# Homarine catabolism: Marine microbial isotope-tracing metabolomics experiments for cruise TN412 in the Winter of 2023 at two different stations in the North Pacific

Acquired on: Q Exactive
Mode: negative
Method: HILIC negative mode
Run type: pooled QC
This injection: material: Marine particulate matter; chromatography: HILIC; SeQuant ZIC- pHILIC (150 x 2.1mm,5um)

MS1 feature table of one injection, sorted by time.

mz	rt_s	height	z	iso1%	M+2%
76.003	597	5.2e4	-	-	-
155.036	597	4.9e4	-	-	-
239.105	597	4.9e4	-	-	-
72.008	597	4.7e4	-	-	-
115.050	597	4.5e4	-	-	-
172.957	598	6.6e4	-	-	-
81.045	599	4.1e5	-	-	-
95.024	599	2.8e5	-	-	-
135.067	599	2.0e5	-	-	-
84.019	599	1.8e5	-	-	-
140.965	599	1.8e5	-	-	-
200.094	599	1.8e5	-	-	-
180.958	599	1.8e5	-	-	-
160.062	599	1.7e5	-	-	-
134.071	599	1.6e5	-	-	-
94.040	599	1.4e5	-	-	-
179.057	599	1.3e5	-	-	-
166.062	599	1.2e5	-	-	-
113.035	599	1.1e5	-	-	-
156.942	599	1.0e5	-	-	-
104.024	599	1.0e5	-	-	-
164.046	599	9.9e4	-	-	-
152.046	599	9.8e4	-	-	-
180.926	599	9.7e4	-	-	-
151.062	599	9.6e4	-	-	-
127.050	599	9.2e4	-	-	-
246.898	599	8.9e4	-	-	-
94.004	599	8.8e4	-	-	-
96.008	599	7.8e4	-	-	-
96.987	599	7.6e4	-	-	-
193.073	599	6.8e4	-	-	-
132.019	599	6.5e4	-	-	-
138.030	599	6.4e4	-	-	-
137.046	599	6.4e4	-	-	-
139.050	599	6.2e4	-	-	-
151.051	599	5.9e4	-	-	-
191.057	599	5.8e4	-	-	-
149.035	599	5.8e4	-	-	-
230.105	599	5.5e4	-	-	-
176.046	599	5.3e4	-	-	-
